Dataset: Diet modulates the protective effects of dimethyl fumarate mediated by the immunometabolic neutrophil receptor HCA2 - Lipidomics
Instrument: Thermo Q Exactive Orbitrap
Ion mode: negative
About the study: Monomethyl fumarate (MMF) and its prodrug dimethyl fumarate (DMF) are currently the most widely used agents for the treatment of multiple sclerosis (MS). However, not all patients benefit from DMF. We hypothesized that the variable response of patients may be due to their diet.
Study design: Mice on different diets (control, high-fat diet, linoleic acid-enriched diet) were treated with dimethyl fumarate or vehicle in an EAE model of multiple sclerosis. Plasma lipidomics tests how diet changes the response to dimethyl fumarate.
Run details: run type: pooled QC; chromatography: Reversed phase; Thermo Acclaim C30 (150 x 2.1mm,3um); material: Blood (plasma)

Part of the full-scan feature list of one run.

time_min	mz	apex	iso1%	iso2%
7.71	2549.628	2.8e5	-	-
7.71	1878.055	2.7e5	107	-
7.71	1190.498	2.5e5	-	-
7.71	867.550	2.1e5	-	-
7.71	932.562	2.1e5	-	-
7.71	844.570	2.0e5	60	-
7.71	2616.607	1.9e5	109	-
7.71	894.586	1.8e5	-	-
7.71	1000.550	1.4e5	-	-
7.71	875.491	1.3e5	-	-
7.71	909.525	1.3e5	-	-
7.71	745.503	1.3e5	-	-
7.71	2634.586	1.2e5	-	-
7.71	1852.042	1.2e5	93	-
7.71	1948.053	1.1e5	-	-
7.77	796.514	6.7e5	37	-
7.77	862.561	5.4e5	57	-
7.77	1630.104	3.8e5	110	-
7.77	1698.095	3.2e5	71	-
7.77	1835.068	1.3e5	-	-
7.84	1731.067	7.8e5	113	-
7.84	1682.052	5.4e5	-	-
7.84	1799.056	4.2e5	122	-
7.84	1817.026	2.0e5	-	-
7.84	2641.566	1.6e5	-	-
7.84	2590.589	1.5e5	-	-
7.88	1061.482	9.0e5	-	-
7.88	1613.060	8.5e5	105	-
7.88	703.540	8.0e5	44	-
7.88	1637.061	5.8e5	-	-
7.88	602.483	5.5e5	-	-
7.88	771.519	3.8e5	49	-
7.88	1741.031	2.5e5	-	-
7.88	939.523	2.3e5	53	-
7.88	2487.602	1.9e5	199	-
7.88	2444.620	1.8e5	-	-
7.88	2581.589	1.6e5	164	-
7.88	1809.020	1.3e5	-	-
7.88	2682.552	1.3e5	-	-
7.88	2470.635	1.3e5	-	-
7.88	2724.534	1.3e5	-	-
7.88	2656.576	1.2e5	107	92
7.94	1632.119	7.7e5	102	59
7.94	1775.051	7.4e5	95	57
7.94	2422.637	5.3e5	-	-
7.94	2420.625	4.3e5	-	-
7.94	1063.691	3.2e5	-	-
7.94	2520.574	2.9e5	119	77
7.94	2497.600	2.6e5	104	95
7.94	2556.595	2.6e5	143	-
7.94	1843.039	2.5e5	125	66
7.94	2587.584	2.4e5	-	-
7.94	2513.613	2.3e5	103	-
7.94	782.535	1.7e5	-	-
7.94	2396.622	1.6e5	-	-
7.94	2693.575	1.6e5	-	-
7.94	2649.576	1.4e5	94	-
7.94	1836.077	1.2e5	-	-
7.94	2647.552	1.2e5	-	-
7.94	1913.031	6.6e4	-	-
7.98	840.578	8.4e5	52	-
7.98	1582.103	6.9e5	91	44
7.98	816.532	6.8e5	52	-
7.98	1812.083	4.9e5	104	63
7.98	712.493	4.3e5	53	-
7.98	1109.694	4.2e5	-	-
7.98	1768.089	4.0e5	102	-
7.98	1650.093	4.0e5	-	-
7.98	870.586	3.5e5	-	-
7.98	2526.647	3.5e5	-	-
7.98	2546.585	3.4e5	68	52
7.98	1700.110	3.3e5	118	92
7.98	1880.066	3.3e5	81	46
7.98	2446.639	3.3e5	164	-
7.98	2574.579	2.7e5	-	-
7.98	1689.097	2.5e5	-	-
7.98	1652.094	2.5e5	-	-
7.98	2550.627	2.5e5	-	-
7.98	1764.040	2.3e5	-	-
7.98	908.564	2.2e5	-	-
7.98	1691.107	2.1e5	-	-
7.98	2624.581	2.1e5	115	-
7.98	2585.588	1.9e5	-	-
7.98	2614.568	1.9e5	-	-
7.98	2482.660	1.8e5	-	-
7.98	2414.660	1.7e5	-	-
7.98	2432.646	1.6e5	-	-
7.98	2640.574	1.5e5	-	-
7.98	1792.059	1.5e5	-	-
7.98	2568.609	1.2e5	-	-
7.98	2456.626	1.1e5	-	-
7.98	2661.594	1.1e5	-	-
7.98	2609.587	1.0e5	-	-
7.98	979.524	1.0e5	-	-
7.98	2699.553	9.0e4	-	-
8.03	1030.524	9.0e5	59	19
8.03	1019.510	7.5e5	61	20
8.03	1801.069	5.8e5	90	47
8.03	752.523	3.7e5	-	-
8.03	1718.073	3.7e5	96	54
8.03	1869.052	2.8e5	129	59
8.03	1595.108	2.1e5	-	-
8.03	2571.598	2.0e5	-	-
8.03	2719.562	1.7e5	-	-
8.03	1937.042	1.5e5	111	-
8.03	880.533	1.5e5	-	-
8.03	976.551	1.4e5	-	-
8.03	2532.598	1.2e5	130	-
8.03	1725.045	1.1e5	-	-
8.09	969.494	8.5e5	51	-
8.09	1615.076	7.0e5	102	-
8.09	1037.481	4.5e5	-	-
8.09	1683.056	4.4e5	109	54
8.09	730.549	4.3e5	-	-
8.09	1098.511	4.3e5	58	-
8.09	782.499	3.6e5	-	-
8.09	1087.496	3.5e5	43	-
8.09	1751.040	3.1e5	104	-
8.09	968.562	2.2e5	-	-
8.09	1819.034	2.1e5	115	60
8.09	1618.089	1.6e5	-	-
8.09	823.598	1.4e5	-	-
8.09	1589.062	1.4e5	82	-
8.09	1155.485	1.3e5	-	-
8.09	1887.023	1.3e5	85	-
8.09	1036.552	1.1e5	-	-
8.15	1166.498	2.4e5	54	-
8.15	778.541	1.6e5	-	-
8.15	719.488	1.6e5	-	-
8.15	1234.486	1.3e5	-	-
8.21	995.511	5.0e5	-	-
8.21	804.519	2.0e5	66	-
8.21	926.592	1.8e5	-	-
8.21	906.548	1.8e5	-	-
8.26	1004.509	6.8e5	49	-
8.26	784.551	6.2e5	44	-
8.26	742.531	3.8e5	-	-
8.26	860.579	2.7e5	-	-
8.26	1787.070	1.5e5	-	-
8.32	1221.782	7.9e5	80	-
8.32	803.555	6.1e5	18	-
8.32	1544.090	2.0e5	119	-
8.32	789.587	1.5e5	-	-
8.32	560.477	1.1e5	-	-
8.36	1632.118	9.5e5	103	73
8.36	1674.094	5.9e5	86	-
8.36	1594.103	4.2e5	112	-
8.36	1700.115	3.5e5	101	81
8.36	810.567	3.1e5	-	-
8.36	1757.086	2.8e5	65	54
8.36	908.518	2.6e5	-	-
8.36	1055.525	2.5e5	-	-
8.36	1597.122	2.1e5	-	-
8.36	1572.108	1.7e5	-	-
8.40	2426.663	9.5e5	146	-
8.40	602.483	7.8e5	45	-
8.40	850.451	5.7e5	-	-
8.40	770.512	4.3e5	-	-
8.40	1531.129	3.8e5	-	-
8.40	855.580	3.5e5	-	-
8.40	1503.112	3.3e5	110	-
8.40	1620.120	3.3e5	-	-
8.40	932.564	3.2e5	65	-
8.40	2440.672	2.3e5	-	-
8.46	761.584	8.4e5	58	-
8.46	1689.102	7.7e5	106	51
8.46	1518.123	7.5e5	78	47
8.46	2324.675	7.0e5	80	-
8.46	894.587	5.9e5	72	-
8.46	688.494	5.5e5	-	-
8.46	2494.649	4.5e5	115	-
8.46	737.538	4.3e5	49	-
8.46	755.539	1.5e5	-	-
8.52	820.572	8.1e5	44	-
8.52	2488.690	7.4e5	85	-
8.52	745.503	7.2e5	57	-
8.52	2386.693	7.1e5	-	-
8.52	867.549	4.3e5	-	-
8.52	1587.108	3.2e5	-	-
8.52	558.461	3.1e5	-	-
8.52	2556.676	3.0e5	-	-
8.52	2452.671	2.9e5	94	88
8.52	2497.653	2.4e5	-	-
8.52	780.520	2.1e5	-	-
8.52	764.554	1.5e5	-	-
8.52	2565.638	1.5e5	-	-
8.59	1751.124	8.1e5	68	-
8.59	1709.158	7.5e5	-	-
8.59	890.593	4.7e5	-	-
8.59	1453.089	3.6e5	-	-
8.59	847.589	1.9e5	-	-
8.65	771.519	2.6e5	-	-
8.70	1582.093	7.9e5	96	-
8.70	909.552	4.4e5	-	-
8.75	962.536	8.5e5	62	-
8.75	673.506	6.6e5	-	-
8.75	557.458	6.2e5	-	-
8.75	2407.649	4.6e5	126	-
8.75	1604.087	3.9e5	-	-
8.81	1632.116	8.5e5	112	-
8.81	1744.095	5.3e5	99	68
8.81	908.563	4.3e5	-	-
8.81	1529.129	3.3e5	138	-
8.81	2527.650	1.8e5	-	-
8.87	746.514	6.2e5	-	-
8.87	768.493	5.8e5	-	-
8.87	1600.095	4.0e5	-	-
8.87	2405.686	2.0e5	140	-
8.93	843.549	6.7e5	-	-
8.93	675.519	4.1e5	-	-
8.93	1125.560	2.2e5	-	-
9.00	2435.667	6.1e5	-	-
9.00	847.534	5.2e5	-	-
9.06	742.609	9.1e5	-	-
9.06	794.532	8.5e5	-	-
9.06	801.951	8.2e5	-	-
9.06	1534.103	7.5e5	88	-
9.06	2332.680	5.9e5	-	-
9.06	1604.138	3.8e5	-	-
9.06	2323.687	3.5e5	-	-
9.06	1578.112	3.3e5	-	-
9.11	257.748	8.5e5	-	-
9.11	279.233	7.3e5	-	-
9.11	689.562	6.9e5	-	-
9.11	803.153	6.4e5	-	-
9.11	671.467	5.2e5	-	-
9.11	1507.141	4.9e5	-	-
9.11	2334.677	3.1e5	94	-
9.17	810.526	8.8e5	-	-
9.17	514.275	5.6e5	-	-
9.17	559.474	5.5e5	-	-
9.17	561.490	5.2e5	-	-
9.17	1600.150	3.7e5	95	-
9.17	260.415	2.1e5	-	-
9.23	834.565	8.4e5	-	-
9.23	2411.673	8.3e5	139	108
9.23	828.512	7.3e5	-	-
9.23	293.176	4.4e5	-	-
9.23	884.565	3.0e5	-	-
9.23	1577.111	2.9e5	-	-
9.29	2395.715	9.2e5	133	83
9.29	2437.691	6.9e5	137	-
9.29	807.537	6.1e5	47	-
9.29	2280.642	4.7e5	-	-
9.29	815.567	3.4e5	-	-
9.34	818.545	5.5e5	-	-
9.34	1748.124	5.4e5	-	-
9.34	2306.655	3.6e5	90	-
9.34	872.601	3.5e5	-	-
9.34	2505.674	3.3e5	126	-
9.34	769.502	2.9e5	-	-
9.34	845.567	2.4e5	-	-
9.34	2479.664	2.4e5	125	-
9.34	1573.108	1.5e5	-	-
9.34	861.585	1.4e5	-	-
9.40	938.537	8.9e5	-	-
9.40	1722.112	8.7e5	80	-
9.40	1593.093	5.5e5	-	-
9.40	361.163	4.6e5	-	-
9.40	1696.094	3.5e5	91	58
9.40	1750.135	3.4e5	-	-
9.40	966.560	2.3e5	-	-
9.40	2462.692	1.8e5	213	-
9.40	1603.129	1.8e5	-	-
9.45	1623.148	7.2e5	110	-
9.45	1626.158	1.6e5	-	-
9.52	1649.167	8.9e5	79	-
9.52	933.580	5.1e5	71	-
9.52	787.576	5.1e5	-	-
9.52	2334.781	4.5e5	-	-
9.52	988.552	3.9e5	45	-
9.52	2432.734	2.5e5	-	-
9.52	1648.155	2.4e5	-	-
9.52	1598.137	2.0e5	149	-
9.57	2389.752	8.0e5	110	-
9.57	2444.721	4.5e5	-	-
9.57	2451.679	4.2e5	181	-
9.57	842.547	3.8e5	-	-
9.57	1580.172	3.8e5	-	-
9.57	2457.735	3.4e5	-	-
9.57	2420.719	3.3e5	-	-
9.57	1631.201	2.5e5	-	-
9.57	2467.700	2.2e5	-	-
9.62	2524.699	8.0e5	199	-
9.62	2500.696	6.7e5	127	-
9.62	985.472	6.6e5	-	-
9.62	2489.714	4.0e5	105	80
9.62	2577.644	3.9e5	133	-
9.62	2427.681	3.1e5	63	-
9.62	2471.725	2.6e5	-	-
9.62	1667.114	2.5e5	-	-
9.62	2554.672	2.4e5	-	-
9.62	2567.666	2.3e5	113	-
9.62	2512.706	2.2e5	167	-
9.62	2487.703	2.2e5	64	-
9.62	2519.671	2.1e5	126	108
9.62	2430.701	1.5e5	-	-
9.62	2565.672	1.4e5	-	-
9.68	911.564	6.4e5	58	-
9.68	1704.142	5.6e5	112	-
9.68	1686.168	4.6e5	110	99
9.68	2601.646	4.1e5	141	102
9.68	1525.101	3.1e5	-	-
9.68	2461.702	2.9e5	-	-
9.68	2544.681	2.4e5	193	-
9.68	1829.106	2.0e5	-	-
9.68	2614.662	1.7e5	123	-
9.68	2563.670	1.2e5	-	-
9.75	750.546	8.9e5	46	-
9.75	1021.524	8.6e5	48	20
9.75	756.520	7.1e5	43	-
9.75	819.579	6.9e5	-	-
9.75	1788.132	3.4e5	-	-
9.75	1595.146	2.4e5	-	-
9.75	1831.114	2.3e5	71	-
9.75	808.513	2.2e5	-	-
9.81	946.579	8.0e5	74	-
9.81	782.533	5.8e5	54	-
9.81	736.551	5.4e5	-	-
9.81	899.567	4.2e5	-	-
9.81	1683.141	3.5e5	-	-
9.81	1730.151	3.1e5	105	-
9.81	1601.159	2.9e5	-	-
9.81	1805.103	2.6e5	113	86
9.81	2590.670	1.6e5	-	-
9.86	908.564	9.3e5	56	-
9.86	1748.113	5.8e5	115	-
9.86	1625.157	4.9e5	-	-
9.86	1657.132	4.4e5	109	43
9.86	1740.125	2.8e5	-	-
9.86	1770.082	2.0e5	-	-
9.86	876.576	1.5e5	-	-
9.86	2509.683	1.5e5	-	-
9.86	2597.668	1.4e5	-	-
9.86	1786.144	1.4e5	-	-
9.86	2496.676	1.4e5	-	-
9.86	825.550	1.3e5	-	-
9.86	1793.111	1.3e5	-	-
9.92	997.526	8.1e5	58	-
9.92	919.618	6.7e5	53	-
9.92	1725.112	5.1e5	68	-
9.92	1065.514	4.2e5	-	-
9.92	1713.112	4.2e5	108	-
9.92	976.552	3.3e5	59	-
9.92	1619.107	2.5e5	81	-
9.92	1781.101	2.4e5	-	-
9.92	987.606	2.1e5	-	-
9.92	1493.132	1.3e5	-	-
9.92	1875.102	1.1e5	-	-
9.97	777.541	8.7e5	-	-
9.97	832.513	7.9e5	52	-
9.97	990.567	5.2e5	-	-
9.97	708.547	4.5e5	-	-
9.97	1058.556	2.5e5	-	-
9.97	1561.119	1.5e5	-	-
9.97	894.548	1.4e5	-	-
9.97	702.545	1.3e5	-	-
10.04	762.567	7.3e5	46	-
10.04	816.518	4.3e5	54	-
10.04	938.535	2.2e5	52	-
10.04	1126.543	1.3e5	-	-
10.09	726.546	4.9e5	-	-
10.13	952.552	7.7e5	-	-
10.13	1584.162	6.7e5	85	-
10.13	974.572	5.0e5	62	-
10.13	1607.185	3.9e5	-	-
10.13	1020.539	3.4e5	-	-
10.13	826.599	2.2e5	-	-
10.13	1570.139	1.7e5	-	-
10.13	1792.125	1.0e5	-	-
10.19	806.536	8.6e5	57	-
10.19	1596.158	8.0e5	108	72
10.19	1032.539	6.4e5	47	-
10.19	1669.147	5.8e5	-	-
10.19	1626.174	5.6e5	97	62
10.19	361.163	4.4e5	-	-
10.19	910.579	4.1e5	-	-
10.19	1648.190	4.0e5	75	-
10.19	1532.104	3.7e5	92	-
10.19	786.531	3.6e5	-	-
10.19	1694.162	3.3e5	-	-
10.19	1692.168	3.3e5	-	-
10.19	1736.130	3.3e5	-	-
10.19	991.572	3.2e5	-	-
10.19	782.572	2.6e5	-	-
10.19	1517.115	2.0e5	-	-
10.19	1716.167	1.8e5	-	-
10.19	1804.123	1.8e5	-	-
10.19	794.536	1.6e5	-	-
10.19	1723.124	1.2e5	-	-
10.26	1748.129	6.0e5	91	60
10.26	832.591	3.7e5	-	-
10.26	1774.143	3.4e5	110	-
10.26	1816.116	3.2e5	93	55
10.26	2463.716	2.1e5	101	-
10.26	854.678	1.8e5	-	-
10.26	809.554	1.8e5	-	-
10.26	1843.133	1.7e5	-	-
10.26	2533.707	1.7e5	-	-
10.26	854.507	1.6e5	-	-
